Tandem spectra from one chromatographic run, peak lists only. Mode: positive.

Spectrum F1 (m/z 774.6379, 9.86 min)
165.090=22% 269.225=10% 429.370=9% 453.432=2% 481.401=22% 697.589=10% 757.609=100% 774.636=21%

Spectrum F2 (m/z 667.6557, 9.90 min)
149.137=2% 285.238=3% 313.274=62% 552.502=12% 649.646=100% 667.646=64%

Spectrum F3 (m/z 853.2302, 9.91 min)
547.773=2% 548.770=27% 548.810=1% 549.776=10% 549.805=2% 611.881=2% 612.878=14% 613.865=2%
613.895=3% 823.657=1% 853.230=100%

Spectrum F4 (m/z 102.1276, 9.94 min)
57.073=1% 58.069=43% 60.049=41% 60.085=19% 61.069=1% 72.084=8% 74.099=30% 102.129=100%

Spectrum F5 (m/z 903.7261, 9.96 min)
377.263=1% 449.287=1% 461.358=5% 520.373=1% 573.485=3% 632.497=4% 645.501=2% 701.568=3%
715.578=2% 716.591=6% 717.599=4% 731.574=1% 745.594=16% 761.585=8% 773.624=1% 829.719=1%
857.716=10% 903.720=100%

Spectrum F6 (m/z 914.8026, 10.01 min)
59.064=1% 88.079=1% 88.113=10% 523.466=2% 566.525=1% 914.803=100%

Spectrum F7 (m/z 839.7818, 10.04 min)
74.098=1% 88.079=1% 88.114=14% 89.109=1% 89.119=2% 184.076=1% 552.507=1% 653.545=2%
654.550=11% 762.517=6% 773.662=1% 774.534=9% 792.509=1% 792.558=5% 804.615=1% 822.768=1%
839.775=100%

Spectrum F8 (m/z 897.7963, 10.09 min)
287.235=10% 313.265=11% 549.482=21% 550.488=37% 574.488=15% 575.500=52% 576.505=96% 597.485=14%
598.490=27% 599.499=9% 600.505=22% 602.521=17% 623.500=22% 624.504=47% 625.516=26% 626.518=63%
652.530=20% 880.742=100%

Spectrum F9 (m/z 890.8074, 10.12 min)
59.064=1% 88.078=1% 88.114=13% 890.805=100%

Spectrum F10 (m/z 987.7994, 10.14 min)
59.065=3% 132.134=1% 625.544=1% 627.528=1% 687.419=1% 814.689=1% 902.726=15% 927.702=16%
927.770=2% 928.702=1% 929.745=3% 929.790=1% 943.627=1% 970.865=1% 987.804=100%

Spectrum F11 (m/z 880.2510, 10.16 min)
574.789=2% 575.795=10% 576.801=9% 577.799=9% 577.817=2% 578.813=9% 579.814=3% 580.814=3%
607.848=6% 608.854=5% 609.835=2% 609.861=2% 609.878=2% 610.863=4% 623.490=3% 851.704=9%
851.753=2% 880.248=100%

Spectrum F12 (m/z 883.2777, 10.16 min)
577.814=1% 578.815=20% 579.818=15% 580.824=11% 581.829=5% 609.860=1% 610.868=9% 611.876=10%
612.884=5% 613.887=3% 883.270=100%

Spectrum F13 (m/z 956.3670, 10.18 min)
88.113=8% 347.269=1% 549.485=3% 599.488=1% 601.506=2% 603.540=1% 649.542=1% 813.691=2%
938.761=1% 939.732=1% 939.781=7% 956.368=100%

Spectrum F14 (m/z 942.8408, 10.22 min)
59.063=1% 88.113=12% 551.503=2% 942.834=100%

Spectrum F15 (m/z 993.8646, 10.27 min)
88.114=60% 89.114=13% 128.954=7% 373.206=11% 549.494=9% 551.500=10% 801.684=13% 827.699=17%
828.701=23% 829.707=80% 853.721=54% 877.713=11% 877.739=8% 933.672=100% 933.748=8% 949.686=9%
976.671=33% 976.711=25%

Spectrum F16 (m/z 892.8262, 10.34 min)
59.063=1% 88.113=16% 323.100=2% 575.379=4% 621.486=1% 815.632=1% 827.657=11% 845.676=1%
857.701=10% 875.714=4% 889.947=1% 892.821=100%

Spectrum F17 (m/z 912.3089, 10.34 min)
606.843=2% 607.851=24% 608.858=27% 609.864=23% 610.871=17% 611.876=13% 612.883=8% 613.888=3%
912.310=100%

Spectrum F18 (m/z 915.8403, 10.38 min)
609.861=6% 610.870=62% 611.876=100% 612.882=70% 613.886=27% 614.891=3%

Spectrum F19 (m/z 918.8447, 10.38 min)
612.882=12% 613.886=100% 614.893=20%

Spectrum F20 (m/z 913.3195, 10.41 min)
607.851=3% 608.857=31% 609.863=35% 610.869=30% 611.876=21% 612.881=13% 613.887=6% 614.891=1%
913.314=100%

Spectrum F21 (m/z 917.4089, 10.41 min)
611.878=26% 612.881=100% 613.888=78% 614.894=18% 914.399=3%

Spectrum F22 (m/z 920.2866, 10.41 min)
612.882=3% 613.889=39% 614.893=91% 615.896=100% 616.902=6%

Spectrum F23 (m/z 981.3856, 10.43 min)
88.114=9% 147.064=2% 281.050=3% 369.114=2% 429.095=2% 430.079=5% 504.097=3% 651.484=2%
695.496=4% 699.538=3% 915.259=3% 921.300=2% 922.278=4% 923.301=37% 923.337=10% 964.732=1%
964.767=1% 981.383=100%

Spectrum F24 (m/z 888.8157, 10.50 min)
289.253=6% 537.489=7% 551.503=11% 563.504=15% 565.517=84% 575.502=7% 577.516=17% 587.503=13%
589.517=49% 591.534=22% 601.518=89% 603.536=21% 615.532=100% 617.551=14% 629.552=14% 830.714=5%
853.758=12% 871.773=37%

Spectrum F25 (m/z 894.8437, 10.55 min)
59.064=1% 88.113=12% 325.094=1% 576.375=1% 577.376=1% 611.496=1% 623.488=1% 623.512=1%
637.519=1% 801.622=1% 828.651=1% 829.660=7% 847.665=1% 859.705=9% 877.709=3% 877.745=1%
894.834=100%

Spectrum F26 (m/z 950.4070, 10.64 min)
612.887=2% 613.890=20% 614.893=2% 644.937=3% 645.947=39% 646.949=3% 950.406=100%

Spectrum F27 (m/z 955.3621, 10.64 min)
577.526=1% 603.533=2% 604.537=2% 627.531=2% 629.553=2% 631.567=2% 632.567=1% 645.943=1%
653.546=1% 655.565=6% 656.561=3% 681.581=2% 682.588=1% 937.817=4% 938.803=1% 938.834=2%
952.274=1% 955.362=100%

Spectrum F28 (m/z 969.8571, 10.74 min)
59.064=2% 670.588=1% 884.769=37% 909.779=4% 911.797=2% 925.760=1% 933.717=1% 952.830=3%
969.849=100%

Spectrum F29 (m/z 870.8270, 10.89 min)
579.532=3% 580.536=30% 581.541=72% 582.542=100% 583.543=60% 685.595=3%

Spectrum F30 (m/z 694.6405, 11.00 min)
369.351=43% 407.246=3% 579.532=100% 677.514=3% 694.633=17%

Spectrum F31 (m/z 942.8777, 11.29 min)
575.501=12% 577.518=4% 591.569=4% 593.583=15% 603.532=5% 619.599=7% 621.614=5% 641.583=5%
643.597=5% 647.630=5% 657.579=6% 659.592=6% 669.613=14% 671.630=6% 673.645=10% 697.644=4%
925.851=20% 942.878=100%

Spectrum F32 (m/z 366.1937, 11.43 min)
88.114=72% 201.044=9% 279.093=100% 324.198=3% 331.249=6% 349.244=2% 366.197=36%

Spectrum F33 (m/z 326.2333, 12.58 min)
59.051=7% 88.113=96% 102.128=5% 117.090=4% 175.133=5% 181.013=5% 183.102=4% 239.147=4%
263.202=4% 265.955=11% 265.985=10% 266.195=4% 266.990=5% 273.185=8% 291.156=4% 291.194=24%
309.220=100% 309.273=6%

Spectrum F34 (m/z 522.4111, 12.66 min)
88.113=2% 132.138=100% 325.111=3% 522.416=25%

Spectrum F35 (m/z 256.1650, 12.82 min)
59.052=5% 84.082=4% 85.042=3% 88.113=5% 89.061=7% 102.093=3% 105.034=19% 113.952=9%
119.085=3% 127.086=11% 133.086=10% 154.977=17% 163.075=54% 195.955=6% 196.004=5% 214.153=9%
215.035=3% 239.146=100%

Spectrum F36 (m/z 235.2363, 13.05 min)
57.073=12% 72.083=3% 86.098=20% 98.978=4% 100.114=2% 101.121=5% 118.123=100% 123.046=3%
133.968=3% 158.013=4% 179.106=41% 217.194=3% 218.110=9% 235.238=32%

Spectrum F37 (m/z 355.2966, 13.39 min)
59.064=7% 88.113=7% 295.197=4% 303.305=7% 321.315=9% 338.179=3% 338.236=2% 338.341=100%

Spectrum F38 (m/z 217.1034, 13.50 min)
54.991=2% 59.065=5% 97.992=2% 98.977=23% 111.044=1% 115.963=2% 116.144=11% 137.060=2%
155.071=3% 157.019=4% 157.132=2% 158.012=27% 173.082=2% 175.985=4% 182.083=2% 200.094=3%
200.128=4% 217.105=100%

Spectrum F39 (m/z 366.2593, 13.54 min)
88.113=60% 201.044=10% 223.106=2% 279.093=100% 331.251=5% 366.263=27%

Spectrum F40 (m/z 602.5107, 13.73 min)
88.078=1% 88.114=42% 212.116=2% 602.515=100%

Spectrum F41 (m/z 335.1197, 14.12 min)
88.113=20% 104.992=1% 116.143=5% 121.030=1% 133.983=2% 149.024=6% 215.023=1% 231.061=2%
247.113=1% 252.148=1% 256.965=5% 274.974=2% 275.052=1% 290.898=2% 294.213=2% 299.209=1%
318.199=1% 335.123=100%

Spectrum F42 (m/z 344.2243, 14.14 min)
88.114=7% 89.060=2% 98.985=9% 133.087=4% 152.060=3% 153.071=3% 174.992=7% 215.025=6%
233.034=3% 251.001=8% 251.045=4% 309.204=4% 327.008=22% 327.077=100% 327.202=29% 344.229=25%

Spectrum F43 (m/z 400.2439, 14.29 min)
74.098=3% 88.113=100% 102.128=5% 132.139=4% 271.153=7% 339.964=4% 365.341=2% 382.318=3%
383.229=5% 383.277=10% 400.250=61%

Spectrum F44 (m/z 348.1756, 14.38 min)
88.114=8% 98.985=13% 113.061=8% 176.988=6% 217.104=16% 239.237=23% 252.994=9% 254.993=6%
262.981=10% 276.895=25% 294.904=23% 313.161=6% 313.206=9% 313.273=100% 331.002=32% 331.187=9%
331.282=63% 348.173=6%

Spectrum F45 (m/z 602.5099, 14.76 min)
88.078=1% 88.113=40% 212.114=2% 480.236=1% 480.864=1% 498.907=1% 537.232=1% 540.863=1%
542.197=1% 542.933=1% 549.503=1% 585.389=2% 602.515=100%

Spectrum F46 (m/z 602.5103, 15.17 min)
88.113=39% 212.116=1% 602.514=100%

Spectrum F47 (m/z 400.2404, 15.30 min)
74.098=3% 88.113=100% 102.128=5% 132.139=4% 271.153=7% 339.968=5% 382.317=3% 383.227=2%
383.281=12%

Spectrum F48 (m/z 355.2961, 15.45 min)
59.064=8% 88.114=7% 135.118=2% 254.174=2% 294.917=4% 295.192=4% 303.303=5% 321.314=9%
338.341=100%

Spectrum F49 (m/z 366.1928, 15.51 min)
88.113=60% 201.046=9% 279.092=100% 282.180=2% 331.253=4% 349.284=2% 366.198=37%

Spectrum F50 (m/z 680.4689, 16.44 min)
439.204=3% 495.264=16% 551.326=19% 607.388=30% 663.451=100% 680.475=30%

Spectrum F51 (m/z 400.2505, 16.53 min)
74.098=3% 88.114=100% 102.129=4% 132.138=4% 271.153=9% 339.969=4% 341.178=2% 382.316=3%
383.219=4% 383.278=12% 383.350=3% 400.251=68%

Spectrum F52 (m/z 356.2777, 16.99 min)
59.064=4% 74.098=4% 88.114=100% 102.129=21% 161.095=4% 227.127=15% 249.184=10% 253.143=7%
260.936=4% 293.208=4% 296.043=6% 297.155=5% 321.245=5% 339.203=18% 339.249=8% 339.288=6%
339.343=47% 356.279=40%

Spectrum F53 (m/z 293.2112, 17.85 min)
84.083=1% 88.113=15% 102.129=42% 149.021=2% 179.146=1% 192.114=3% 195.102=1% 206.175=3%
210.157=3% 233.072=1% 233.106=1% 237.110=4% 251.157=1% 251.178=2% 256.962=1% 258.143=1%
275.200=4% 293.208=100%

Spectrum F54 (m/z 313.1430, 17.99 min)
59.064=9% 91.056=71% 121.028=2% 149.023=100% 183.095=3% 205.085=35% 212.124=3% 234.888=4%
239.066=6% 253.154=3% 254.153=3% 277.217=2% 278.188=4% 278.218=3% 295.229=4% 296.196=4%
296.228=15% 313.142=62%

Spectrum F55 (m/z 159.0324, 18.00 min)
54.991=11% 55.021=3% 56.968=3% 71.954=5% 81.074=3% 95.086=2% 97.066=8% 98.977=100%
99.005=3% 141.091=16% 159.033=6%

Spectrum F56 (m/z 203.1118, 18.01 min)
82.999=89% 83.998=6% 101.009=94% 102.005=5% 119.016=6% 123.083=5% 125.026=6% 143.019=28%
143.055=100% 151.082=8% 161.064=9% 161.094=11% 161.965=8% 173.102=10% 185.083=8% 186.079=4%
186.112=11% 203.113=40%

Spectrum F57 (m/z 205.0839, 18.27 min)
84.997=100% 102.968=27% 103.007=71% 118.087=68% 123.078=21% 124.082=33% 127.956=44% 145.014=57%
145.054=70% 152.076=36% 161.117=22% 169.966=37% 170.089=47% 170.121=24% 170.975=23% 186.994=38%
187.118=29% 188.100=57%

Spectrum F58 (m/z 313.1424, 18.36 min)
59.064=9% 88.117=3% 91.056=69% 149.022=100% 170.116=3% 205.084=32% 212.096=3% 212.126=3%
239.069=3% 253.046=8% 270.909=3% 277.216=4% 278.218=7% 295.226=6% 296.132=4% 296.195=4%
296.226=13% 313.142=47%

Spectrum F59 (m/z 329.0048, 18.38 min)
59.064=8% 98.984=81% 174.992=35% 176.988=11% 181.057=10% 183.077=9% 247.008=5% 250.998=15%
252.996=42% 268.930=5% 269.066=10% 276.203=6% 294.211=13% 311.187=6% 312.166=5% 312.223=17%
312.325=4% 329.004=100%

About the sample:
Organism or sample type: Homo sapiens
Study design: Glioblastoma stem-like cells (GSC 8-11) were transduced with lentiviral shRNA against ACADM (two hairpins) or a scrambled control to see how lipid levels change when ACADM is knocked down. Each sample was split into four replicates for lipidomics.
Sample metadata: genotype: scrambled shRNA control; material: cultured cells; strain: GSC 8-11
Dataset: Metabolomics Workbench ST000819 - GNPS - Looking for changes in lipid levels with knock out of ACADM (shACADM) (part II)
Keywords: Metabolomics Workbench, ST000819, MS analysis
